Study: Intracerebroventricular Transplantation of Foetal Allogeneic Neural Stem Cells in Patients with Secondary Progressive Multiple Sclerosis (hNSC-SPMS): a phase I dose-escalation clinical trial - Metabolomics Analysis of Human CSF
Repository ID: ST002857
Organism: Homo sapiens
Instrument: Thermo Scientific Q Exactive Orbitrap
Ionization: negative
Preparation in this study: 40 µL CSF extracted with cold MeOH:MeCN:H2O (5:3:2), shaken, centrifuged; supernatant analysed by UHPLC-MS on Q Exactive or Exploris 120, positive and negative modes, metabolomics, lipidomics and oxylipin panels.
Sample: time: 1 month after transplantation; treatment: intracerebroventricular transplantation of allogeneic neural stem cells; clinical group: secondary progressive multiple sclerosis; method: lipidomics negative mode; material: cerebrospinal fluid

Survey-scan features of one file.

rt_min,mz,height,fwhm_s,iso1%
4.57,279.2334,1.1e4,26,-
4.57,215.0512,9.0e3,7,-
4.58,205.0901,1.5e4,59,-
4.58,243.8996,1.4e4,23,-
4.58,646.1319,1.2e4,26,-
4.58,228.1110,9.5e3,8,-
4.58,267.2333,8.2e3,6,-
4.59,300.0441,9.6e3,5,-
4.59,320.9976,8.7e3,7,-
4.59,286.0004,8.5e3,11,-
4.59,195.8105,8.1e3,6,-
4.59,231.1431,7.5e3,5,-
4.60,403.1766,1.0e4,23,-
4.60,279.1639,9.7e3,8,-
4.60,243.1352,8.5e3,6,-
4.60,225.1495,7.9e3,5,-
4.60,525.1127,1.0e4,6,-
4.60,207.1387,9.8e3,22,-
4.60,202.0982,7.8e3,5,-
4.61,309.1747,1.6e4,65,-
4.61,391.1921,1.0e4,5,-
4.61,236.0963,8.0e3,3,-
4.61,683.1731,7.4e3,3,-
4.62,223.3764,1.1e4,5,-
4.63,295.2283,9.2e3,11,-
4.63,367.3586,8.1e3,3,-
4.63,618.4850,8.0e3,5,-
4.63,243.0534,7.7e3,5,-
4.63,454.1725,1.0e4,25,-
4.63,142.0499,8.6e3,7,-
4.64,202.0290,2.0e4,9,-
4.64,266.1516,1.2e4,90,-
4.64,478.2174,1.0e4,12,-
4.64,298.2474,8.4e3,9,-
4.64,156.0173,8.3e3,4,-
4.65,215.1651,7.7e3,3,-
4.65,376.1857,1.6e4,55,-
4.65,567.2971,1.4e4,60,-
4.65,191.1073,8.1e3,15,-
4.65,339.3272,8.0e3,7,-
4.65,187.1083,7.7e3,12,-
4.66,225.9265,2.7e4,57,-
4.66,302.1482,1.5e4,42,-
4.66,527.2563,1.4e4,51,-
4.66,497.1678,1.1e4,41,-
4.66,669.1207,8.8e3,2,-
4.66,702.3373,8.1e3,10,-
4.66,762.3946,7.1e3,6,-
4.66,172.1417,7.0e3,7,-
4.67,285.2075,9.0e3,3,-
4.67,250.1451,9.9e3,16,-
4.67,391.3065,9.7e3,5,-
4.67,551.0331,9.5e3,14,-
4.67,554.3469,9.0e3,7,-
4.67,128.0342,8.1e3,9,-
4.67,567.0067,8.1e3,5,-
4.67,330.2918,7.5e3,5,-
4.67,200.9043,6.5e3,3,-
4.68,215.0925,1.0e4,4,-
4.69,306.2009,9.9e3,4,-
4.69,525.1127,8.4e3,4,-
4.69,173.8850,7.1e3,3,-
4.70,192.9582,2.0e4,26,-
4.70,181.9522,1.7e4,32,-
4.70,178.9424,9.6e3,2,-
4.70,144.9983,9.3e3,4,-
4.70,165.9391,8.1e3,3,-
4.70,189.9838,3.5e4,16,-
4.70,179.9549,2.9e4,29,-
4.70,162.9646,2.8e4,28,-
4.70,188.9713,2.4e4,4,-
4.70,164.9626,1.4e4,63,-
4.70,154.9328,1.2e4,27,-
4.70,300.9905,1.1e4,3,-
4.70,134.8936,9.0e3,4,-
4.70,131.0703,8.4e3,4,-
4.70,213.1131,7.8e3,7,-
4.70,727.1091,6.8e3,5,-
4.71,202.9871,1.1e5,4,-
4.71,172.9935,7.8e4,4,13
4.71,189.0070,5.2e4,5,-
4.71,176.9804,4.9e4,28,-
4.71,217.0392,4.4e4,4,-
4.71,188.0096,3.8e4,4,18
4.71,203.9996,3.6e4,9,-
4.71,159.0141,3.1e4,6,-
4.71,343.0377,2.9e4,3,-
4.71,329.0221,2.6e4,3,-
4.71,178.9776,2.5e4,4,-
4.71,315.0066,2.3e4,4,-
4.71,344.9997,2.0e4,3,-
4.71,157.0349,1.9e4,4,-
4.71,219.9774,1.5e4,4,-
4.71,364.9887,1.3e4,2,-
4.71,224.9739,1.3e4,2,-
4.71,274.9916,1.0e4,2,-
4.71,657.1586,7.6e3,4,-
4.71,743.1952,6.5e3,4,-
4.72,222.9769,6.8e4,3,-
4.72,254.9978,2.5e4,3,-
4.72,237.0290,2.3e4,3,-
4.72,194.9814,2.1e4,4,-
4.72,237.9927,2.0e4,3,-
4.72,254.9489,1.5e4,3,-
4.72,223.3766,1.3e4,5,-
4.72,434.2187,1.2e4,12,-
4.72,171.0143,1.1e4,2,-
4.72,222.6802,9.1e3,4,-
4.72,279.0761,8.5e3,2,-
4.72,212.9477,7.5e3,2,-
4.73,269.0135,5.3e4,3,-
4.73,283.0291,4.6e4,3,-
4.73,234.9758,4.5e4,27,-
4.73,172.9573,2.9e4,3,-
4.73,238.9898,2.3e4,4,-
4.73,178.9500,2.1e4,2,-
4.73,260.9541,1.6e4,2,-
4.73,1438.3447,1.5e4,2,-
4.73,257.0521,1.5e4,3,-
4.73,341.1095,1.4e4,5,-
4.73,1438.0105,1.3e4,4,-
4.73,226.0291,1.3e4,7,-
4.73,276.9923,1.2e4,2,-
4.73,304.9796,1.2e4,2,-
4.73,181.9372,1.2e4,3,-
4.73,318.9955,1.1e4,2,-
4.73,161.0097,9.2e3,2,-
4.73,174.9541,9.2e3,4,-
4.73,211.8826,8.5e3,2,-
4.73,299.0068,8.1e3,2,-
4.74,238.8919,5.0e4,3,-
4.74,141.0523,3.6e4,13,-
4.74,260.8739,3.4e4,2,-
4.74,127.0002,3.3e4,3,-
4.74,215.0048,2.4e4,3,-
4.74,154.9465,2.2e4,2,-
4.74,196.9940,1.8e4,4,-
4.74,291.0080,1.8e4,4,-
4.74,311.0020,1.5e4,2,-
4.74,351.0167,1.5e4,2,-
4.74,209.0042,1.4e4,4,-
4.74,232.9655,1.3e4,14,-
4.74,373.0110,1.3e4,7,-
4.74,174.0013,1.1e4,5,-
4.74,168.0020,1.0e4,3,-
4.74,171.0268,7.4e3,2,-
4.75,473.2186,1.0e4,21,-
4.75,259.1217,9.2e3,6,-
4.76,156.9801,1.3e4,42,-
4.76,160.9731,7.4e3,4,-
4.76,222.1137,6.5e3,3,-
4.77,282.9487,1.7e4,4,-
4.77,669.1208,1.1e4,15,-
4.77,683.1731,9.0e3,10,-
4.77,187.0872,8.7e3,6,-
4.77,297.1824,7.1e3,2,-
4.77,240.1356,6.7e3,3,-
4.77,283.1667,7.6e4,9,17
4.77,214.1084,1.2e4,20,-
4.77,189.1126,1.1e4,2,-
4.77,265.1561,1.1e4,8,-
4.77,448.0832,1.1e4,64,-
4.77,226.1083,9.1e3,19,-
4.77,203.0928,9.0e3,3,-
4.77,207.0877,8.9e3,4,-
4.77,231.1432,8.5e3,3,-
4.77,142.0863,8.5e3,5,-
4.77,231.1242,8.5e3,4,-
4.77,267.1719,8.4e3,10,-
4.77,270.1545,7.5e3,4,-
4.77,146.0813,7.5e3,3,-
4.77,142.0499,7.4e3,2,-
4.77,235.1199,7.1e3,2,-
4.78,272.1508,1.3e4,10,-
4.78,314.9692,1.1e4,9,-
4.78,281.1512,9.1e3,11,-
4.78,175.0969,9.1e3,3,-
4.78,238.1449,8.9e3,6,-
4.78,159.9781,8.8e3,14,-
4.78,238.1562,7.8e3,3,-
4.78,308.1623,7.7e3,5,-
4.78,229.1087,7.5e3,3,-
4.78,327.1932,7.3e3,2,-
4.78,139.0755,6.4e3,2,-
4.78,247.0178,2.3e4,8,-
4.78,300.0445,9.4e3,7,-
4.78,331.9594,8.1e3,3,-
4.78,255.1718,7.9e3,2,-
4.78,180.0772,7.6e3,7,-
4.79,276.8747,4.9e4,9,-
4.79,672.1008,3.1e4,8,-
4.79,279.1719,1.2e4,11,-
4.79,240.1608,8.5e3,5,-
4.79,221.0668,7.7e3,5,-
4.79,438.8299,7.3e3,13,-
4.79,281.1876,7.3e3,5,-
4.79,240.1241,6.4e3,5,-
4.80,581.1048,2.7e4,10,52
4.80,524.0815,2.0e4,7,42
4.80,286.9740,1.4e4,13,-
